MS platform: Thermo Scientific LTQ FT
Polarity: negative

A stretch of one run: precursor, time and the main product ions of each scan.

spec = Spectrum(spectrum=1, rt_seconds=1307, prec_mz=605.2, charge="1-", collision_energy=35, moz=np.array([218.8, 220.1, 381.7, 385.1, 536.8, 557.8, 558.8, 559.8]), relInt=np.array([100, 3, 3, 14, 3, 5, 4, 4]))

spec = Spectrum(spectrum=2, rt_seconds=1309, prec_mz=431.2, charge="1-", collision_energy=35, moz=np.array([143.1, 161.0, 178.9, 180.0, 223.0, 224.9, 225.9, 385.0, 386.1]), relInt=np.array([7, 6, 66, 3, 4, 32, 2, 100, 19]))

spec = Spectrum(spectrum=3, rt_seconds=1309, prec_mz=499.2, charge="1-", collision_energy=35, moz=np.array([411.3, 416.0, 418.2, 419.0, 430.6, 441.9, 451.1, 451.8, 453.4, 454.3]), relInt=np.array([21, 54, 18, 100, 20, 20, 35, 20, 40, 29]))

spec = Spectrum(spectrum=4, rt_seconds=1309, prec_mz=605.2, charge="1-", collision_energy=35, moz=np.array([218.8, 219.9, 385.0, 535.6, 537.8, 557.8, 558.9, 559.7, 560.5, 585.1]), relInt=np.array([100, 5, 8, 4, 3, 4, 6, 4, 2, 2]))

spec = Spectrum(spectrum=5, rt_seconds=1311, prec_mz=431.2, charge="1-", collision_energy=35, moz=np.array([130.9, 143.1, 161.0, 179.0, 179.9, 224.9, 385.0, 386.1]), relInt=np.array([4, 9, 6, 100, 5, 55, 79, 11]))

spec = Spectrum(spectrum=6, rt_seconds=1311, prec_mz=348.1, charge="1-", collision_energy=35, moz=np.array([207.0, 208.1, 278.9, 290.9, 304.0, 305.0]), relInt=np.array([92, 5, 3, 29, 100, 6]))

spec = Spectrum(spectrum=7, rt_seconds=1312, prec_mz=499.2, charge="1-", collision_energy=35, moz=np.array([407.0, 415.9, 418.2, 419.1, 430.7, 431.8, 451.5, 452.2, 453.1, 454.4]), relInt=np.array([31, 96, 40, 64, 100, 55, 59, 39, 59, 36]))

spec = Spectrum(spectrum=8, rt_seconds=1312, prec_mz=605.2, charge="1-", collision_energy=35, moz=np.array([218.9, 220.0, 385.1, 557.9, 558.8, 559.9]), relInt=np.array([100, 5, 8, 6, 3, 3]))

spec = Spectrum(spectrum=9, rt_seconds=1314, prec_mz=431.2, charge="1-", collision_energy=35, moz=np.array([143.1, 161.0, 178.9, 180.0, 224.9, 385.1, 386.1]), relInt=np.array([7, 7, 100, 5, 46, 34, 5]))

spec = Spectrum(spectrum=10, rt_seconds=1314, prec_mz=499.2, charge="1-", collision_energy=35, moz=np.array([391.1, 415.9, 429.0, 430.9, 439.6, 443.0, 453.0, 480.3, 481.1, 481.8]), relInt=np.array([33, 55, 32, 100, 33, 45, 62, 62, 32, 30]))

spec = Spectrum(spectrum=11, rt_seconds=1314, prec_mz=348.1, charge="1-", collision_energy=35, moz=np.array([207.0, 208.0, 278.8, 290.9, 304.0, 305.1]), relInt=np.array([100, 4, 4, 28, 96, 5]))

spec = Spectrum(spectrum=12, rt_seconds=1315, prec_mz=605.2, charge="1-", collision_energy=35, moz=np.array([218.8, 219.9, 385.0, 536.8, 557.5, 559.0]), relInt=np.array([100, 4, 5, 2, 2, 4]))

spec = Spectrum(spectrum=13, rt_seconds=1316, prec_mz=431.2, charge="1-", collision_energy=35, moz=np.array([143.0, 160.9, 178.9, 180.0, 224.8, 225.9, 385.1, 386.1]), relInt=np.array([8, 8, 100, 4, 49, 2, 20, 3]))

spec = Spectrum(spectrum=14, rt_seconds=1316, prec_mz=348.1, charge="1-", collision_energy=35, moz=np.array([207.0, 208.1, 279.0, 290.9, 304.0, 305.1]), relInt=np.array([100, 4, 3, 28, 97, 5]))

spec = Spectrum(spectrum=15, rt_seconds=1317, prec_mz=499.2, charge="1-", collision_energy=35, moz=np.array([337.1, 339.9, 416.0, 417.2, 430.9, 432.2, 451.4, 452.8, 453.9, 480.1]), relInt=np.array([15, 15, 27, 43, 43, 21, 54, 100, 36, 24]))

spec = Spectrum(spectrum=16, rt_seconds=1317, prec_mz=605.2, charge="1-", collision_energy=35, moz=np.array([218.9, 220.0, 385.0, 537.0, 558.0, 559.0, 559.7]), relInt=np.array([100, 5, 9, 4, 3, 7, 2]))

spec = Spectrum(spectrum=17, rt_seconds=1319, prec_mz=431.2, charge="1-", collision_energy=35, moz=np.array([130.9, 143.0, 161.0, 179.0, 180.0, 224.8, 225.9, 362.9, 385.0, 385.9]), relInt=np.array([2, 7, 8, 100, 4, 46, 4, 2, 18, 3]))

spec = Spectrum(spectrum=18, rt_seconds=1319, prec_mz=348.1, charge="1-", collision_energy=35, moz=np.array([207.0, 208.0, 278.9, 290.9, 304.0, 305.1]), relInt=np.array([97, 5, 2, 28, 100, 6]))

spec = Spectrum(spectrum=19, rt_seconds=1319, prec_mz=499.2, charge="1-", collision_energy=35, moz=np.array([353.1, 416.0, 430.3, 431.0, 451.4, 452.3, 453.1, 454.2, 455.1, 481.8]), relInt=np.array([30, 64, 63, 100, 44, 58, 75, 58, 38, 34]))

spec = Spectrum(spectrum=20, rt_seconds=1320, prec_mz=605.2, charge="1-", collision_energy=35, moz=np.array([218.8, 219.8, 302.1, 363.0, 380.0, 385.1, 536.6, 557.6, 558.7, 594.3]), relInt=np.array([100, 6, 3, 4, 2, 16, 4, 13, 12, 2]))

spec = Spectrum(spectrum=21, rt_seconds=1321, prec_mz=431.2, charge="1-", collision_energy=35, moz=np.array([143.1, 160.8, 178.9, 179.9, 224.9, 226.0, 265.2, 347.9, 385.1, 386.1]), relInt=np.array([10, 4, 100, 5, 46, 4, 4, 6, 28, 3]))

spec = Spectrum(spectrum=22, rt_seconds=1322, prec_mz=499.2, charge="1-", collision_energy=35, moz=np.array([173.2, 319.1, 415.9, 417.2, 418.3, 430.9, 451.8, 452.9, 453.9, 455.6]), relInt=np.array([36, 50, 100, 36, 45, 85, 40, 92, 43, 44]))

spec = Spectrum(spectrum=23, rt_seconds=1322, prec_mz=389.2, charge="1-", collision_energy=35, moz=np.array([227.1, 228.1, 320.8, 329.1, 343.0, 344.1, 345.1, 371.1, 372.2, 373.3]), relInt=np.array([16, 4, 14, 8, 10, 15, 5, 100, 16, 4]))

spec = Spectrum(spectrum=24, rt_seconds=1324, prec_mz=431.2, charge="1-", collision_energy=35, moz=np.array([143.0, 161.1, 179.0, 206.8, 224.9, 347.9, 363.0, 363.9, 385.1, 386.0]), relInt=np.array([7, 8, 100, 5, 52, 9, 14, 6, 52, 11]))

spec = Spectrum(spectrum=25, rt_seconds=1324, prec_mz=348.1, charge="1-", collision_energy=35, moz=np.array([207.0, 208.1, 278.9, 290.9, 304.0, 305.1]), relInt=np.array([97, 3, 3, 28, 100, 5]))

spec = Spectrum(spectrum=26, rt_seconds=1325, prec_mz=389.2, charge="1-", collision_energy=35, moz=np.array([112.9, 160.9, 209.2, 227.0, 320.8, 329.0, 342.9, 344.0, 371.0, 372.1]), relInt=np.array([4, 4, 4, 15, 7, 9, 17, 6, 100, 18]))

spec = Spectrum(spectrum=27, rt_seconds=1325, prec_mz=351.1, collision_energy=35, moz=np.array([113.0, 209.1, 249.0, 250.1, 291.8, 292.8, 294.9, 305.1, 306.0, 333.1]), relInt=np.array([9, 21, 98, 14, 13, 100, 21, 15, 24, 18]))

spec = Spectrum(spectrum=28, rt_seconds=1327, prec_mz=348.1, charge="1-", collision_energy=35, moz=np.array([206.9, 208.0, 278.9, 290.8, 304.0, 305.2]), relInt=np.array([100, 3, 3, 28, 97, 4]))

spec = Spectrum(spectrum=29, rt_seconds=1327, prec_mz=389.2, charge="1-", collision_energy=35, moz=np.array([161.1, 209.2, 227.0, 228.0, 329.1, 342.1, 342.9, 343.9, 371.0, 372.2]), relInt=np.array([4, 4, 10, 7, 7, 6, 22, 19, 100, 11]))

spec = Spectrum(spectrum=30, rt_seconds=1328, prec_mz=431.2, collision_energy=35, moz=np.array([179.1, 224.8, 267.0, 347.8, 351.2, 363.1, 364.1, 385.0, 386.0, 412.9]), relInt=np.array([69, 51, 7, 26, 8, 41, 16, 100, 22, 9]))

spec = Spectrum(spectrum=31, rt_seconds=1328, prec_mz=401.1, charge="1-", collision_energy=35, moz=np.array([219.0, 220.9, 238.4, 249.1, 332.8, 333.9, 354.0, 355.1, 356.9, 382.9]), relInt=np.array([4, 19, 4, 4, 18, 6, 4, 100, 18, 4]))

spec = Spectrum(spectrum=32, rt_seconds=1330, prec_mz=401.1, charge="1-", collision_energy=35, moz=np.array([219.1, 220.9, 239.2, 311.7, 331.9, 333.0, 334.0, 355.0, 356.1, 357.0]), relInt=np.array([7, 16, 4, 3, 6, 14, 7, 100, 4, 12]))

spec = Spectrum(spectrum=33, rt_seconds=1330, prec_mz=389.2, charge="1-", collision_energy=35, moz=np.array([227.1, 228.1, 320.8, 329.1, 342.9, 344.0, 345.1, 371.1, 372.1, 373.2]), relInt=np.array([12, 7, 9, 9, 39, 20, 15, 100, 22, 6]))

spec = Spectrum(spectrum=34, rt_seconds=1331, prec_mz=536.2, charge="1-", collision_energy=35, moz=np.array([329.0, 367.0, 466.9, 468.2, 469.1, 488.9, 490.0, 491.0, 503.8, 517.1]), relInt=np.array([9, 25, 54, 14, 8, 36, 100, 16, 8, 8]))

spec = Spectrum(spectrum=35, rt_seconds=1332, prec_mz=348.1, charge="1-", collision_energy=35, moz=np.array([206.9, 208.1, 278.9, 290.9, 304.0, 305.1]), relInt=np.array([100, 2, 3, 27, 90, 7]))

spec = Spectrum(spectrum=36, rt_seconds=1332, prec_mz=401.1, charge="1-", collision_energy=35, moz=np.array([219.0, 220.3, 221.0, 239.1, 326.1, 331.9, 332.9, 355.0, 355.8, 356.8]), relInt=np.array([7, 7, 6, 5, 4, 11, 22, 100, 4, 8]))

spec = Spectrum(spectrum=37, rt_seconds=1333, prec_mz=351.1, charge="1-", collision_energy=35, moz=np.array([209.1, 231.1, 249.0, 250.1, 292.0, 292.8, 295.0, 305.1, 306.0, 333.1]), relInt=np.array([15, 12, 100, 10, 10, 58, 12, 79, 19, 16]))

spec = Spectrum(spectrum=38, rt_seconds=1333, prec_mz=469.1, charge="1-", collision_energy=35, moz=np.array([219.0, 332.9, 377.0, 378.1, 384.9, 399.8, 400.9, 410.9, 422.8, 423.9]), relInt=np.array([8, 8, 13, 15, 11, 10, 13, 19, 100, 12]))

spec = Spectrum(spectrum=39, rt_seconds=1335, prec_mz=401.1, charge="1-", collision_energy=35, moz=np.array([220.0, 221.0, 316.9, 331.9, 333.1, 344.8, 355.1, 357.0, 382.8, 384.2]), relInt=np.array([3, 14, 3, 3, 14, 2, 100, 2, 3, 3]))

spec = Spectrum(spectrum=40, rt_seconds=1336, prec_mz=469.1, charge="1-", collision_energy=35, moz=np.array([219.0, 303.7, 378.0, 380.1, 385.0, 400.9, 408.6, 422.2, 423.0, 449.8]), relInt=np.array([6, 5, 11, 12, 11, 10, 6, 27, 100, 7]))

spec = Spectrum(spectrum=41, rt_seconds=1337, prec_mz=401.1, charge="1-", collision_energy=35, moz=np.array([220.0, 220.9, 332.0, 332.9, 334.0, 355.0, 355.9, 356.9, 369.9, 382.8]), relInt=np.array([3, 11, 3, 13, 4, 100, 6, 5, 6, 4]))

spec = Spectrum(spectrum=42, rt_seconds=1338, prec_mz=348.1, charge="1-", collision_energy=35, moz=np.array([207.0, 208.0, 278.9, 290.9, 304.0, 305.0]), relInt=np.array([95, 3, 3, 26, 100, 5]))

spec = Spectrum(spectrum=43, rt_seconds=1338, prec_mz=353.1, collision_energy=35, moz=np.array([179.0, 191.0, 192.0, 249.0, 295.0, 306.1]), relInt=np.array([4, 100, 6, 6, 2, 3]))

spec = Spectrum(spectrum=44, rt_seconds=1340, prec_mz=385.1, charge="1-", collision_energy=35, moz=np.array([205.0, 206.0, 223.0, 224.1, 247.0, 248.1, 265.0, 295.1, 325.0, 347.9]), relInt=np.array([48, 5, 100, 10, 53, 7, 16, 8, 6, 5]))

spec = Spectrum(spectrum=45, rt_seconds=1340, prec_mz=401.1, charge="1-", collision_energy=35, moz=np.array([220.8, 332.9, 334.0, 344.1, 354.9, 355.9, 356.7, 357.8, 370.2]), relInt=np.array([14, 14, 2, 2, 100, 2, 3, 3, 3]))

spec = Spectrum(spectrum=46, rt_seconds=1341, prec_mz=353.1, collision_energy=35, moz=np.array([179.1, 191.0, 191.9, 294.8, 306.2]), relInt=np.array([4, 100, 7, 3, 4]))

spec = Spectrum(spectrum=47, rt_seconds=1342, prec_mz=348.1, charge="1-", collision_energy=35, moz=np.array([206.9, 208.1, 278.9, 290.9, 304.0, 305.1]), relInt=np.array([98, 4, 3, 28, 100, 5]))

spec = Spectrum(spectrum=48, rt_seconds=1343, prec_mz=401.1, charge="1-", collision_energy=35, moz=np.array([219.9, 221.0, 332.8, 333.9, 341.9, 355.0, 356.0, 356.9, 370.0, 383.0]), relInt=np.array([8, 4, 16, 6, 2, 100, 3, 4, 3, 3]))

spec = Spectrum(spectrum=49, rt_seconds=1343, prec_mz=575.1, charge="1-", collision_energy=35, moz=np.array([192.9, 217.0, 218.8, 353.1, 355.0, 356.1, 506.8, 528.2, 529.1, 556.6]), relInt=np.array([3, 3, 22, 4, 100, 6, 2, 4, 5, 5]))

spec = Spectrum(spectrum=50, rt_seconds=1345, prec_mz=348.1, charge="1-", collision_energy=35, moz=np.array([207.0, 208.0, 278.9, 290.9, 304.0, 305.2]), relInt=np.array([100, 3, 2, 29, 99, 5]))

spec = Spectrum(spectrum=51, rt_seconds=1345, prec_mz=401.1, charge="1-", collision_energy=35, moz=np.array([220.1, 220.9, 333.0, 333.9, 354.2, 355.0, 356.8, 358.0, 382.9]), relInt=np.array([3, 7, 10, 3, 4, 100, 6, 3, 3]))

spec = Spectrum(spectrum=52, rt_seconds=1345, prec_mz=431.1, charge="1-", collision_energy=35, moz=np.array([207.0, 347.9, 355.0, 362.9, 363.9, 383.2, 384.9, 386.6, 387.5, 393.1]), relInt=np.array([16, 51, 15, 10, 15, 12, 100, 11, 9, 10]))

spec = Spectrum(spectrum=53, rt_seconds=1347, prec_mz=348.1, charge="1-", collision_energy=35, moz=np.array([207.0, 208.0, 278.9, 290.8, 304.0, 305.1]), relInt=np.array([98, 4, 3, 29, 100, 6]))

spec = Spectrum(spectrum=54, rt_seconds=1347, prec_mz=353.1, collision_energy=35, moz=np.array([179.0, 191.0, 192.1, 294.9, 297.0, 306.2]), relInt=np.array([4, 100, 8, 5, 2, 2]))

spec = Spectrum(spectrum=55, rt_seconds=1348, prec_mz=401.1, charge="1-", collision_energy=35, moz=np.array([221.0, 333.0, 334.0, 355.0, 356.0, 357.0]), relInt=np.array([5, 7, 3, 100, 2, 5]))

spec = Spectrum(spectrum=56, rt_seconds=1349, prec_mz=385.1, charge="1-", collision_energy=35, moz=np.array([205.0, 206.0, 222.9, 224.0, 247.0, 248.0, 265.0, 295.1, 325.1, 347.8]), relInt=np.array([44, 5, 100, 11, 53, 8, 15, 10, 8, 4]))

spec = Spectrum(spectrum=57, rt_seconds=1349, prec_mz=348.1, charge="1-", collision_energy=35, moz=np.array([207.0, 208.1, 290.8, 304.0, 305.0]), relInt=np.array([97, 3, 27, 100, 6]))

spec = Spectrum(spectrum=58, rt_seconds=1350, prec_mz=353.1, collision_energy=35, moz=np.array([179.1, 191.0, 192.1, 293.8, 294.9, 296.8, 310.9]), relInt=np.array([4, 100, 7, 3, 11, 4, 2]))

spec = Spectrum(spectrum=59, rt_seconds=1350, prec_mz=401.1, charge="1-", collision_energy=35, moz=np.array([220.0, 220.9, 332.9, 355.0, 356.1, 382.6]), relInt=np.array([2, 5, 8, 100, 5, 2]))

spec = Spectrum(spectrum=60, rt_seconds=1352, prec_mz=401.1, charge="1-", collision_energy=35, moz=np.array([221.0, 333.0, 355.0]), relInt=np.array([2, 3, 100]))
